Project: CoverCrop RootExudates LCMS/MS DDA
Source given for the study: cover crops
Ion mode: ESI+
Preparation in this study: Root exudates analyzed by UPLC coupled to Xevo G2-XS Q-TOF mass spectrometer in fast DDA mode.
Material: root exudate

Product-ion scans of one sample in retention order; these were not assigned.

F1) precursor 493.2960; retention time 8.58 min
n;M/Z;rel. int.
1;150.1106;89
2;153.1360;44
3;171.1228;36
4;201.1303;45
5;226.1560;44
6;235.1391;79
7;238.1215;44
8;251.1306;39
9;267.1588;55
10;294.2183;37
11;321.2227;46
12;325.1470;43
13;405.2984;68
14;416.7372;100
15;421.2474;46
16;431.2770;47
17;431.3198;59
18;433.2789;41
19;435.2943;54
20;475.2914;62
21;475.3363;41
22;475.3575;39

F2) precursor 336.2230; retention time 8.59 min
n;M/Z;rel. int.
1;100.1097;15
2;100.1174;17
3;109.1020;42
4;125.1010;14
5;135.0803;57
6;137.0974;35
7;139.0758;10
8;149.1337;35
9;151.1481;13
10;163.0794;18
11;167.1430;21
12;177.1285;18
13;180.1040;26
14;195.1385;100
15;196.1441;14
16;219.1387;13
17;254.1764;11
18;262.1809;32
19;263.1902;10
20;290.2510;36
21;318.2462;13
22;336.2212;17

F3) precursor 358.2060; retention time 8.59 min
n;M/Z;rel. int.
1;91.0640;55
2;95.0550;87
3;99.0836;79
4;109.1031;54
5;137.1011;90
6;148.1159;62
7;163.1201;62
8;165.1325;50
9;169.0945;41
10;173.1234;97
11;192.1445;41
12;210.0914;43
13;229.1772;100
14;249.1376;56
15;261.1449;41
16;288.2067;49
17;289.2246;43
18;291.2052;82
19;300.0306;55
20;301.1714;59
21;301.1908;63
22;341.2289;53

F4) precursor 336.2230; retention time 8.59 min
n;M/Z;rel. int.
1;81.0726;8
2;100.1146;25
3;109.1022;43
4;123.1184;10
5;135.0812;32
6;137.0953;19
7;137.1037;13
8;139.0762;12
9;149.1329;28
10;149.1398;8
11;151.1497;13
12;177.1261;15
13;177.1387;8
14;180.1057;25
15;193.1585;11
16;195.1384;100
17;236.1663;8
18;237.1501;10
19;254.1785;7
20;262.1833;23
21;290.2483;18
22;318.2406;14

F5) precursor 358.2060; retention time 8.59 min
n;M/Z;rel. int.
1;77.0448;59
2;111.0789;42
3;121.1026;53
4;122.0971;49
5;133.1068;54
6;173.1355;94
7;175.1133;61
8;203.1056;59
9;205.1244;49
10;216.1400;43
11;219.1350;46
12;221.1133;59
13;233.1160;48
14;243.1027;47
15;258.1179;46
16;269.2458;53
17;286.2174;48
18;293.2076;55
19;301.1627;43
20;314.2509;63
21;317.1719;47
22;358.2014;100

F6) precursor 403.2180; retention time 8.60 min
n;M/Z;rel. int.
1;134.1059;6
2;137.0902;10
3;148.1168;6
4;161.0982;15
5;183.0348;9
6;207.1026;12
7;218.1559;6
8;220.1290;7
9;286.2044;6
10;315.2300;100
11;315.2514;8
12;316.2308;13
13;316.2425;18
14;340.2155;11
15;341.2419;31
16;341.2538;19
17;342.2534;10
18;357.2354;6
19;362.2681;9
20;368.1404;7
21;385.2393;58
22;386.2346;13

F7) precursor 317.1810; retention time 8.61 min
n;M/Z;rel. int.
1;105.0687;37
2;119.0867;49
3;121.0741;33
4;121.1056;46
5;136.0441;90
6;145.1014;94
7;149.0930;63
8;163.1124;47
9;173.1289;53
10;189.1288;53
11;211.1529;41
12;212.1573;43
13;215.1476;74
14;218.1149;100
15;218.1285;35
16;229.1584;71
17;245.1319;48
18;253.1981;75
19;261.1778;40
20;271.2019;44
21;272.2102;39
22;300.2360;32

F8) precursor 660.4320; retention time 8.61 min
n;M/Z;rel. int.
1;89.0599;5
2;91.0579;3
3;133.0824;8
4;133.0946;2
5;139.0793;2
6;161.1193;3
7;177.1083;2
8;177.1167;2
9;185.1549;100
10;186.1553;2
11;186.1669;5
12;274.1117;2
13;293.2153;2
14;329.1436;2
15;344.1498;4
16;347.1249;2
17;465.7087;4
18;562.3403;3
19;619.3522;3
20;643.3286;2
21;643.3903;2
22;644.4179;2

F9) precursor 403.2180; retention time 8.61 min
n;M/Z;rel. int.
1;107.0929;29
2;123.0818;18
3;137.0645;14
4;190.1394;18
5;193.1305;13
6;213.1201;17
7;237.1119;13
8;277.1892;13
9;278.2214;15
10;315.2292;100
11;315.2420;43
12;316.2254;13
13;333.1281;14
14;341.2402;57
15;341.2521;45
16;342.2480;27
17;343.1729;17
18;357.2491;14
19;385.2372;87
20;386.2327;30
21;386.2650;16
22;403.2123;52

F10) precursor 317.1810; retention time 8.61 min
n;M/Z;rel. int.
1;107.0827;20
2;109.1028;18
3;121.0968;22
4;123.0946;29
5;132.0594;24
6;135.0870;19
7;136.0468;18
8;145.1000;26
9;145.1075;44
10;159.1177;42
11;161.1332;31
12;171.1242;34
13;173.1341;31
14;187.1597;19
15;189.1292;30
16;205.1597;17
17;211.1570;20
18;212.1416;19
19;218.1202;100
20;253.1925;22
21;271.2050;54
22;272.2090;43

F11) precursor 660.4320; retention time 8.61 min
n;M/Z;rel. int.
1;133.0937;4
2;139.1372;5
3;153.0891;4
4;177.1132;4
5;181.1476;4
6;185.1553;100
7;186.1595;10
8;195.1034;4
9;230.1711;3
10;247.1362;4
11;252.1281;3
12;265.1706;5
13;356.1396;4
14;361.2456;4
15;436.2997;5
16;457.6816;4
17;464.2864;4
18;518.3196;3
19;528.4100;3
20;601.3420;4
21;620.3405;4
22;643.3237;4

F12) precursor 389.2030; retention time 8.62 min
n;M/Z;rel. int.
1;107.0479;8
2;122.1044;9
3;123.0817;15
4;135.0812;100
5;153.0562;9
6;193.0859;41
7;196.0835;8
8;196.0909;7
9;203.1057;83
10;204.1149;11
11;233.1222;9
12;251.1280;42
13;261.1431;19
14;293.1761;8
15;331.1851;13
16;345.1783;18
17;345.1938;27
18;346.1819;7
19;353.2130;9
20;371.2118;8
21;372.2501;7
22;372.2885;10

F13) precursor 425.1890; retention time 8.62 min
n;M/Z;rel. int.
1;105.0710;10
2;110.0271;17
3;110.0361;85
4;113.0705;10
5;121.1017;14
6;123.0401;24
7;138.0680;56
8;138.0746;15
9;206.1230;13
10;209.0743;13
11;210.0841;100
12;210.0946;64
13;211.0931;26
14;211.0998;10
15;238.1161;12
16;239.1303;38
17;301.1781;11
18;325.1548;11
19;343.1311;99
20;344.1367;20
21;380.2299;11
22;425.1844;11

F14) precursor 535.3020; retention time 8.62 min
n;M/Z;rel. int.
1;81.0741;60
2;86.0688;52
3;109.0714;64
4;223.0903;66
5;239.1497;51
6;249.1570;53
7;287.2144;85
8;325.2261;79
9;335.1786;51
10;341.2838;72
11;349.2350;55
12;412.2451;58
13;412.7321;100
14;445.3303;65
15;471.3446;60
16;473.3177;50
17;475.2957;68
18;494.1620;55
19;517.2760;67
20;517.3096;75
21;517.4079;68
22;518.3613;62

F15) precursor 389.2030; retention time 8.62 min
n;M/Z;rel. int.
1;107.0500;13
2;123.0864;6
3;135.0814;100
4;136.0843;7
5;149.0736;8
6;175.0122;6
7;193.0799;11
8;193.0906;20
9;196.0868;19
10;203.1042;49
11;204.1121;7
12;213.0974;5
13;235.1687;5
14;251.0917;5
15;251.1260;37
16;261.1490;22
17;331.1761;7
18;331.1904;7
19;331.2167;6
20;345.1864;37
21;346.1920;14
22;371.2271;15

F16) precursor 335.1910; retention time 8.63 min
n;M/Z;rel. int.
1;105.0383;100
2;109.0723;39
3;109.1028;41
4;111.0824;48
5;123.0781;21
6;123.1182;25
7;127.1121;21
8;133.1126;21
9;135.1144;23
10;147.1181;33
11;159.0841;26
12;175.0150;24
13;184.0929;23
14;197.0959;24
15;212.9518;27
16;223.1338;21
17;224.1482;33
18;252.1409;31
19;253.1655;26
20;261.1653;23
21;262.1766;34
22;335.1874;80

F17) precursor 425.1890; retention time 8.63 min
n;M/Z;rel. int.
1;105.0695;7
2;110.0350;48
3;110.0458;7
4;111.0408;11
5;111.0488;7
6;123.0398;26
7;123.0476;8
8;123.0856;5
9;138.0654;44
10;138.0734;17
11;153.0971;5
12;209.0782;17
13;210.0859;100
14;211.0866;7
15;223.1015;5
16;237.1189;6
17;238.1253;6
18;239.1278;6
19;343.1223;20
20;343.1366;37
21;344.1418;7
22;379.2524;7

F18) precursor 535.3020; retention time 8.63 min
n;M/Z;rel. int.
1;109.1052;39
2;123.0804;48
3;139.0745;38
4;161.1003;65
5;165.1119;38
6;211.1033;38
7;223.0930;79
8;245.0895;47
9;295.0914;41
10;296.1212;44
11;307.2051;46
12;324.2147;39
13;339.1822;43
14;366.3143;39
15;391.2649;90
16;438.2645;40
17;448.3059;45
18;463.2584;39
19;478.2785;48
20;517.3043;100
21;517.3263;39
22;518.3268;78

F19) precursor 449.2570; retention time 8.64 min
n;M/Z;rel. int.
1;105.0678;29
2;112.0887;26
3;147.0862;32
4;179.1032;31
5;190.1601;59
6;191.1646;68
7;201.1629;44
8;211.8265;26
9;239.1340;30
10;249.1209;26
11;277.1454;41
12;281.1620;29
13;303.2059;57
14;361.2307;26
15;361.2737;55
16;387.2924;100
17;388.2899;28
18;389.2688;36
19;391.2129;50
20;391.2461;79
21;413.2440;35
22;431.2808;57

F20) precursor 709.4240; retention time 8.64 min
n;M/Z;rel. int.
1;93.0770;49
2;242.2864;90
3;343.1408;70
4;359.1080;51
5;378.2801;52
6;545.3161;64
7;599.2804;57
8;629.4730;58
9;660.8983;52
10;661.3999;100
11;663.3858;55
12;689.3668;73
13;691.2422;65
14;691.4530;57

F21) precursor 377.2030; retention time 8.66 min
n;M/Z;rel. int.
1;109.0997;54
2;125.0288;44
3;135.0774;64
4;159.1216;54
5;161.0904;49
6;165.0914;55
7;175.1179;44
8;189.8189;77
9;195.1018;58
10;205.1193;44
11;210.0945;55
12;235.1365;50
13;254.0991;47
14;274.2091;50
15;303.1852;44
16;317.2095;100
17;319.2003;47
18;320.2242;74
19;337.1996;47
20;345.2219;58
21;359.2098;63
22;360.2518;57

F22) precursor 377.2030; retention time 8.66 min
n;M/Z;rel. int.
1;103.0547;44
2;107.0843;59
3;123.1152;46
4;125.1003;45
5;133.0993;45
6;135.0844;52
7;151.1582;46
8;171.1178;45
9;179.1053;50
10;195.1054;83
11;202.1264;48
12;224.2136;59
13;226.1287;61
14;250.2310;45
15;276.1926;75
16;279.2065;52
17;280.1890;78
18;319.1977;52
19;332.2788;72
20;359.2141;52
21;359.2565;60
22;377.1981;100

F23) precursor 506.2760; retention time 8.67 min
n;M/Z;rel. int.
1;237.1642;7
2;245.1565;7
3;273.1458;7
4;277.1789;17
5;305.1758;74
6;306.1839;11
7;311.2150;5
8;333.1633;18
9;333.1810;10
10;335.2064;5
11;335.2268;9
12;337.1113;5
13;337.1992;20
14;347.1909;5
15;365.1957;100
16;366.2007;14
17;369.2263;7
18;369.2404;5
19;397.2226;9
20;403.2958;6
21;429.2678;5
22;506.2803;21

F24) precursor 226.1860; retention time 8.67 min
n;M/Z;rel. int.
1;70.0640;2
2;71.0464;3
3;74.0602;2
4;83.0879;2
5;88.0777;19
6;98.9606;3
7;98.9678;3
8;99.9802;2
9;102.0869;5
10;102.0948;13
11;128.0719;2
12;141.0748;2
13;144.1392;100
14;145.1043;2
15;145.1327;2
16;145.1412;4
17;157.0989;1
18;165.0979;1
19;169.0996;2
20;171.0906;1
21;197.0975;2
22;199.1132;2

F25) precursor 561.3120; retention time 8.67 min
n;M/Z;rel. int.
1;109.0310;4
2;113.1224;8
3;123.0790;6
4;128.0672;4
5;135.0882;4
6;144.0815;5
7;206.1323;4
8;224.1697;6
9;237.1141;6
10;311.1427;4
11;365.1574;3
12;406.6539;4
13;449.2768;4
14;460.2550;4
15;479.3022;4
16;504.2845;7
17;520.3068;4
18;530.8503;6
19;543.3071;12
20;544.2697;5
21;544.3216;6
22;561.3123;100

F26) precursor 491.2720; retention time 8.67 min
n;M/Z;rel. int.
1;133.1007;12
2;135.1178;10
3;265.1545;23
4;270.1940;20
5;277.1442;10
6;293.1475;10
7;297.1434;10
8;304.2065;13
9;311.2059;10
10;387.2825;10
11;429.3099;12
12;429.3258;11
13;433.2477;16
14;433.2647;11
15;433.2858;21
16;433.3055;13
17;434.3029;13
18;456.3026;13
19;473.2816;11
20;473.3160;10
21;474.3200;15
22;491.2656;100

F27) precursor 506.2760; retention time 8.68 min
n;M/Z;rel. int.
1;123.0863;10
2;245.1565;6
3;245.1697;6
4;273.1487;8
5;277.1796;16
6;287.1649;6
7;299.1451;6
8;301.1404;9
9;305.1790;78
10;305.2031;8
11;306.1756;20
12;333.1698;33
13;334.1738;7
14;337.2024;39
15;347.1837;8
16;365.1980;100
17;366.1965;33
18;369.2362;11
19;397.2201;11
20;403.2883;6
21;488.2804;6
22;488.3044;5

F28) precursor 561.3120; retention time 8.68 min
n;M/Z;rel. int.
1;109.1043;100
2;110.0642;59
3;118.0790;58
4;133.1042;77
5;157.0871;46
6;159.1257;66
7;223.1365;95
8;236.0917;50
9;249.0757;46
10;261.1504;55
11;310.1904;41
12;330.1358;71
13;332.1099;63
14;404.2458;50
15;417.7852;83
16;448.2344;42
17;473.3107;78
18;504.3047;78
19;517.2836;86
20;526.3026;70
21;543.3304;77
22;544.3003;71

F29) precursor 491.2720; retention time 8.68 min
n;M/Z;rel. int.
1;207.1717;19
2;217.1703;19
3;217.1983;21
4;230.1518;17
5;248.1673;20
6;263.1558;18
7;295.0994;18
8;319.1998;24
9;321.1740;23
10;338.2303;36
11;365.2002;17
12;370.6811;18
13;391.2442;50
14;403.2821;55
15;429.2797;20
16;429.2991;36
17;431.2585;22
18;431.2751;100
19;433.2817;25
20;434.3004;19
21;456.2479;20
22;473.3166;33

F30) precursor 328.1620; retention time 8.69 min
n;M/Z;rel. int.
1;72.0440;23
2;91.0590;3
3;100.0750;74
4;100.0825;12
5;103.0257;2
6;105.0353;3
7;105.0673;3
8;107.0433;5
9;107.0513;14
10;109.0972;2
11;110.1066;2
12;121.1022;2
13;134.0992;2
14;135.0825;100
15;136.0871;3
16;136.0941;3
17;145.1023;3
18;146.0725;2
19;173.0631;2
20;188.1065;2
21;209.1317;2
22;257.2137;6

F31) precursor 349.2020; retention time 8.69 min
n;M/Z;rel. int.
1;79.0558;63
2;95.0874;32
3;111.0796;27
4;123.0780;44
5;130.1281;26
6;133.0991;42
7;135.1157;35
8;139.0810;27
9;152.1093;27
10;190.0824;27
11;199.1567;32
12;210.1350;33
13;233.1587;27
14;250.9642;29
15;251.1309;31
16;252.1743;27
17;261.2163;71
18;288.2056;36
19;291.1874;35
20;331.2253;81
21;332.2642;39
22;349.2027;100

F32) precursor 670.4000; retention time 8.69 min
n;M/Z;rel. int.
1;152.1081;57
2;156.1064;15
3;170.1203;24
4;213.1124;24
5;227.1284;25
6;238.1757;18
7;238.1850;20
8;252.1967;100
9;253.2003;10
10;270.2024;15
11;270.2133;20
12;271.2143;10
13;401.2162;27
14;401.2307;10
15;482.2997;27
16;482.3164;58
17;483.3207;33
18;496.3300;66
19;552.3104;11
20;606.8931;10
21;652.4042;27
22;653.4008;20

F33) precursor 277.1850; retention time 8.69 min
n;M/Z;rel. int.
1;81.0760;21
2;83.0875;33
3;91.0554;31
4;91.0639;20
5;93.0685;36
6;95.0823;23
7;95.0959;37
8;107.0943;20
9;119.0833;41
10;123.0798;22
11;133.1023;50
12;137.0915;26
13;137.1052;44
14;157.1033;26
15;158.1053;19
16;159.1145;22
17;161.1038;26
18;161.1326;42
19;173.1341;36
20;201.0502;100
21;235.1412;22
22;277.1855;47

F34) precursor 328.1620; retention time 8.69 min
n;M/Z;rel. int.
1;72.0447;46
2;95.0489;9
3;100.0759;100
4;101.0820;5
5;107.0486;19
6;108.0811;3
7;119.0830;4
8;122.1051;3
9;132.0965;7
10;134.0950;8
11;135.0795;88
12;136.0818;8
13;136.0891;5
14;145.0954;4
15;169.1109;7
16;171.1182;3
17;187.1542;3
18;193.0707;3
19;193.1244;4
20;202.1422;3
21;230.1541;3
22;292.2364;6

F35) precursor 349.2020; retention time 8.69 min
n;M/Z;rel. int.
1;100.0764;21
2;100.1174;27
3;117.0738;31
4;121.1019;31
5;123.0825;21
6;123.1188;31
7;157.1036;22
8;163.1538;23
9;197.1362;28
10;210.1856;21
11;222.1345;29
12;231.1228;29
13;236.1710;23
14;248.0807;21
15;259.1494;29
16;261.2158;22
17;267.1685;49
18;303.2445;24
19;331.1909;26
20;331.2250;51
21;331.2849;45
22;332.2303;100

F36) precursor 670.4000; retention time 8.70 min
n;M/Z;rel. int.
1;152.1058;34
2;152.1149;11
3;213.1135;9
4;238.1774;13
5;245.1464;8
6;252.1969;100
7;253.1953;12
8;383.2113;17
9;396.2399;8
10;401.2142;31
11;401.2345;11
12;415.2422;12
13;482.3104;50
14;483.3144;10
15;496.3310;39
16;497.3346;12
17;553.3180;9
18;612.3970;8
19;652.4042;10
20;653.3900;18
21;653.4177;12
22;670.3984;19

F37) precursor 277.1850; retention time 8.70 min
n;M/Z;rel. int.
1;79.0523;23
2;91.0558;19
3;93.0686;14
4;95.0858;22
5;105.0710;26
6;107.0873;25
7;109.1050;13
8;119.0868;25
9;121.0290;14
10;121.1001;18
11;131.0808;13
12;135.0778;21
13;135.1204;22
14;147.1201;24
15;150.1092;14
16;162.1532;15
17;176.0896;15
18;189.0811;23
19;201.0491;100
20;218.1901;18
21;233.1218;16
22;250.0586;13

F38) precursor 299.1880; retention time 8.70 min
n;M/Z;rel. int.
1;55.0560;15
2;100.0751;100
3;100.0827;41
4;117.0759;14
5;119.0904;18
6;145.1028;17
7;148.1202;14
8;159.1168;24
9;161.1375;15
10;171.0844;17
11;172.1147;14
12;179.0987;18
13;190.0931;16
14;196.0993;18
15;213.1659;17
16;227.1641;17
17;229.1302;15
18;235.0241;14
19;243.1223;20
20;257.2153;20
21;258.1791;14
22;258.1971;19

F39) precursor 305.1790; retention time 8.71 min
n;M/Z;rel. int.
1;81.0707;45
2;105.0719;100
3;107.0500;51
4;120.0830;68
5;121.0998;52
6;135.0477;46
7;135.0779;88
8;136.0846;68
9;146.0975;42
10;148.1210;49
11;149.0223;45
12;161.1366;68
13;162.0934;74
14;163.0939;49
15;175.1446;69
16;176.1111;64
17;178.1221;49
18;190.1702;42
19;223.2273;43
20;245.1493;68
21;248.1635;48
22;288.1884;68

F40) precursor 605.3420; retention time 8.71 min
n;M/Z;rel. int.
1;149.0599;4
2;154.1235;4
3;169.0955;4
4;179.1174;4
5;185.0850;3
6;199.0475;4
7;219.1398;5
8;250.1030;5
9;308.2591;3
10;310.2365;3
11;349.1932;5
12;385.2522;4
13;413.2727;6
14;421.2334;3
15;457.2939;4
16;534.3369;4
17;548.3190;5
18;562.3415;4
19;569.3721;5
20;587.3564;6
21;588.3841;5
22;605.3456;100

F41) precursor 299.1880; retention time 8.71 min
n;M/Z;rel. int.
1;58.0706;18
2;100.0745;100
3;100.0818;38
4;105.0365;20
5;109.1069;18
6;145.1004;15
7;159.1148;14
8;169.1114;28
9;186.2227;15
10;187.2246;17
11;199.1393;15
12;211.1504;19
13;215.0828;16
14;218.0682;21
15;221.0976;17
16;253.1902;14
17;253.2030;19
18;271.2159;30
19;281.1915;13
20;282.0580;18
21;282.0675;13
22;283.0681;17

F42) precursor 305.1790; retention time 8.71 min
n;M/Z;rel. int.
1;79.0592;100
2;93.0709;40
3;95.0874;52
4;97.0645;40
5;109.1015;36
6;133.0998;24
7;135.0821;81
8;145.1006;55
9;147.1170;37
10;148.0418;28
11;149.0986;22
12;175.1505;32
13;184.1280;50
14;189.1683;27
15;193.1296;27
16;199.1511;39
17;206.1575;22
18;215.1476;26
19;217.1534;31
20;222.1274;32
21;245.1929;25
22;262.1565;33

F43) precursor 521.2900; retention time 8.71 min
n;M/Z;rel. int.
1;123.0441;58
2;171.1006;36
3;235.1266;40
4;237.1145;43
5;242.1199;38
6;277.1419;53
7;278.1472;42
8;349.2050;94
9;359.2178;39
10;379.2534;45
11;407.2628;43
12;421.2322;62
13;423.2381;45
14;448.3075;43
15;459.3475;56
16;461.2667;68
17;461.3006;100
18;481.1309;36
19;486.2252;37
20;503.2938;95
21;503.3287;89
22;504.2919;42

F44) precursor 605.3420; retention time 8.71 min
n;M/Z;rel. int.
1;112.1183;4
2;127.1151;4
3;154.0984;5
4;193.0899;8
5;241.1713;4
6;260.2164;8
7;337.2047;4
8;441.2704;4
9;509.3460;6
10;517.8680;5
11;531.3989;4
12;548.3651;4
13;552.8984;4
14;560.3553;4
15;561.2885;4
16;569.8400;5
17;581.8085;5
18;587.3256;5
19;587.3724;6
20;588.3536;6
21;592.3332;4
22;605.3347;100

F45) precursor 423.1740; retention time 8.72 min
n;M/Z;rel. int.
1;83.0581;35
2;106.0777;33
3;107.0829;42
4;107.0883;39
5;109.1036;41
6;123.0778;44
7;123.0855;34
8;133.1009;43
9;151.1108;51
10;165.1217;42
11;189.1760;37
12;216.1366;43
13;263.1892;55
14;277.2328;100
15;296.2298;34
16;309.2131;38
17;337.1874;45
18;342.6852;44
19;378.0632;71
20;395.1531;44
21;405.2555;44
22;405.2710;49

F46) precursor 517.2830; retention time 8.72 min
n;M/Z;rel. int.
1;95.0849;5
2;160.1303;5
3;230.1957;6
4;253.1571;5
5;282.2166;5
6;292.2835;5
7;307.1521;5
8;337.7447;10
9;347.1667;6
10;389.1985;5
11;391.2435;10
12;397.7157;5
13;455.3219;6
14;455.7947;6
15;457.2591;10
16;457.3022;8
17;458.2939;5
18;459.2362;6
19;476.2478;5
20;499.2757;8
21;501.3077;5
22;517.2858;100

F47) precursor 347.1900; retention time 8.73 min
n;M/Z;rel. int.
1;79.0559;40
2;93.0701;28
3;100.1047;24
4;119.0912;28
5;121.1016;35
6;123.0841;67
7;133.0972;27
8;135.0799;24
9;135.1142;34
10;143.0823;34
11;177.1380;36
12;183.1217;24
13;193.0905;23
14;220.1745;22
15;287.1619;33
16;289.1722;33
17;290.1518;47
18;303.2441;24
19;306.2147;45
20;327.2170;24
21;330.2298;27
22;347.1872;100

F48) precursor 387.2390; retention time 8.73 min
n;M/Z;rel. int.
1;101.0635;61
2;107.0867;58
3;119.0916;68
4;148.0667;71
5;161.0622;61
6;172.1217;73
7;174.1030;52
8;203.1054;85
9;221.1590;53
10;261.1493;68
11;278.1878;78
12;283.2590;51
13;290.9908;48
14;330.2227;48
15;346.1752;85
16;346.2323;100
17;347.1778;90
18;347.2231;93
19;347.2371;65
20;369.2593;73
21;370.2198;54
22;370.2341;84

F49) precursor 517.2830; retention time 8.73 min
n;M/Z;rel. int.
1;110.0688;42
2;188.1540;49
3;213.1245;40
4;274.1978;68
5;291.1630;45
6;297.1644;35
7;318.0412;46
8;333.1743;39
9;338.0828;66
10;347.1810;46
11;377.1436;100
12;418.1867;34
13;439.6954;42
14;455.2755;53
15;457.2600;42
16;457.2883;35
17;472.2861;34
18;477.2806;44
19;499.2956;42
20;499.3278;61
21;500.3813;34
22;505.8034;43

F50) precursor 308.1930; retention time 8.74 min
n;M/Z;rel. int.
1;71.0872;1
2;79.0533;1
3;80.0512;6
4;99.0805;2
5;107.0842;2
6;122.0608;2
7;125.0980;2
8;135.0796;1
9;138.1290;1
10;164.1074;51
11;165.1057;1
12;165.1121;2
13;174.1274;1
14;178.1231;1
15;192.1384;100
16;193.1428;10
17;262.2174;2
18;290.2130;1

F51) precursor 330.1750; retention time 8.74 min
n;M/Z;rel. int.
1;107.0548;51
2;123.0775;41
3;123.1193;42
4;124.1167;37
5;135.1238;53
6;147.0770;44
7;159.1116;56
8;162.1021;42
9;163.0519;46
10;174.1402;49
11;188.0811;37
12;201.1653;37
13;204.1380;72
14;206.1928;53
15;214.1287;71
16;216.1723;60
17;231.1620;42
18;242.2087;48
19;248.2479;100
20;258.2309;39
21;283.1526;40
22;286.2505;46

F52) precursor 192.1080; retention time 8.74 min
n;M/Z;rel. int.
1;79.0565;7
2;80.0494;99
3;80.0538;45
4;81.0543;5
5;91.0552;10
6;94.0656;24
7;104.0529;12
8;105.0704;4
9;106.0684;5
10;117.0552;6
11;118.0659;6
12;120.0841;12
13;122.0607;100
14;123.0646;4
15;131.0816;8
16;134.0624;6
17;135.0704;18
18;142.0825;6
19;146.0954;16
20;151.0552;9
21;163.1004;5
22;178.0735;6

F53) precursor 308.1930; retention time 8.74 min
n;M/Z;rel. int.
1;71.0859;2
2;80.0504;5
3;97.1010;1
4;107.0867;2
5;122.0602;1
6;125.0965;1
7;138.1313;3
8;164.1073;61
9;165.1101;3
10;174.1280;2
11;178.1226;2
12;192.1387;100
13;193.1430;10
14;262.2167;2
15;290.2141;2

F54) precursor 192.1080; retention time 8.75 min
n;M/Z;rel. int.
1;80.0498;100
2;81.0602;5
3;91.0556;10
4;94.0647;8
5;106.0678;12
6;108.0704;6
7;117.0612;9
8;118.0639;6
9;120.0858;5
10;122.0579;47
11;122.0643;25
12;122.1021;4
13;123.0668;6
14;132.0803;5
15;132.0875;8
16;134.0640;4
17;135.0668;7
18;136.0706;4
19;146.1046;4
20;151.0555;13
21;159.1012;4
22;174.1292;4

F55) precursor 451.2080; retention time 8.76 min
n;M/Z;rel. int.
1;111.0797;44
2;112.1151;42
3;119.0849;38
4;123.0816;54
5;147.1187;42
6;165.1018;39
7;175.1125;40
8;177.1751;50
9;191.1438;37
10;195.1474;44
11;197.1269;67
12;203.1433;38
13;213.1702;39
14;233.1619;64
15;234.1577;42
16;239.1859;37
17;352.2286;43
18;365.2096;41
19;389.3008;100
20;393.2403;66
21;433.2656;42
22;434.2930;68

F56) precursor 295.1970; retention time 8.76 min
n;M/Z;rel. int.
1;67.0660;11
2;69.0702;27
3;81.0703;12
4;82.0341;15
5;91.0513;15
6;91.0567;16
7;93.0737;13
8;95.0872;23
9;107.0848;59
10;107.0932;24
11;109.1033;75
12;110.0783;11
13;117.0700;11
14;121.0681;11
15;121.0988;15
16;123.1178;21
17;125.0956;20
18;135.1207;16
19;137.0993;22
20;149.1317;100
21;149.1435;14
22;161.1066;18

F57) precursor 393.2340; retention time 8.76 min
n;M/Z;rel. int.
1;107.0844;45
2;112.1148;22
3;135.0854;25
4;143.0880;27
5;144.0878;24
6;163.0779;33
7;189.1163;22
8;203.1510;28
9;234.1762;33
10;239.0961;32
11;240.1238;33
12;253.1495;27
13;303.2120;25
14;331.2558;33
15;335.2552;30
16;336.1504;22
17;340.2528;23
18;353.1361;68
19;375.2146;24
20;375.2534;100
21;376.2522;82
22;376.2711;29

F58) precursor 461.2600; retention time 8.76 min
n;M/Z;rel. int.
1;169.1682;24
2;203.1060;26
3;203.1150;23
4;221.1198;42
5;229.1301;22
6;265.2019;34
7;304.1748;21
8;307.1645;24
9;336.7344;21
10;337.1181;32
11;338.1135;36
12;350.2265;20
13;373.2698;32
14;380.2561;20
15;399.2939;28
16;403.2105;19
17;403.2621;48
18;440.3332;21
19;443.2693;24
20;443.2830;100
21;444.2869;56
22;444.3191;27

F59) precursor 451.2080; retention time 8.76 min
n;M/Z;rel. int.
1;95.0886;49
2;112.1209;39
3;123.0756;61
4;157.1041;67
5;159.1137;37
6;177.1640;55
7;179.0808;45
8;187.1478;81
9;191.1449;74
10;192.1492;36
11;219.1421;46
12;233.1570;100
13;247.2038;52
14;250.1739;38
15;264.2091;43
16;295.1500;68
17;405.3158;49
18;410.2269;51
19;411.2333;54
20;415.2791;39
21;416.2765;100
22;433.2829;81

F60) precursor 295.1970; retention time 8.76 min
n;M/Z;rel. int.
1;81.0696;41
2;83.0910;25
3;93.0681;35
4;93.0734;37
5;95.0811;36
6;105.0700;50
7;107.0859;34
8;109.0723;47
9;109.1021;71
10;119.0880;38
11;130.0698;25
12;133.0663;27
13;135.1168;28
14;147.1165;37
15;149.1330;100
16;159.1189;42
17;166.1311;28
18;180.0480;28
19;190.1204;24
20;210.0899;40
21;252.0984;41
22;278.0983;25

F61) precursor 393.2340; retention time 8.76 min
n;M/Z;rel. int.
1;107.0893;27
2;109.0675;29
3;109.1000;30
4;119.0554;33
5;123.0806;89
6;129.0686;29
7;135.0922;42
8;144.0981;27
9;149.1053;31
10;155.1493;26
11;176.1556;48
12;177.1320;33
13;255.1586;54
14;266.2175;36
15;275.8261;30
16;293.1794;52
17;333.2453;39
18;335.2156;51
19;353.1350;100
20;353.1508;37
21;375.2227;50
22;375.2518;60

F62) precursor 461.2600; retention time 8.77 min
n;M/Z;rel. int.
1;86.0983;36
2;121.1071;68
3;135.1251;37
4;169.0946;57
5;210.1203;44
6;248.1334;35
7;275.1625;35
8;301.1676;39
9;337.1217;37
10;338.1117;100
11;338.1240;48
12;380.1718;38
13;399.2934;58
14;400.2792;41
15;402.2341;44
16;403.2411;37
17;403.2560;55
18;420.2440;35
19;421.2268;35
20;443.2834;43
21;443.3632;53
22;445.3287;35

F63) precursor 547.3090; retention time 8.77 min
n;M/Z;rel. int.
1;107.0901;49
2;123.0860;42
3;135.0960;74
4;161.0966;61
5;208.1420;50
6;214.1746;40
7;235.1017;40
8;251.1933;44
9;309.1407;41
10;380.2591;50
11;406.2511;40
12;420.2440;55
13;426.2148;54
14;444.2550;54
15;459.3133;43
16;474.3185;66
17;487.2457;43
18;487.3075;72
19;489.2491;100
20;515.3776;42
21;529.2849;46
22;530.2772;42
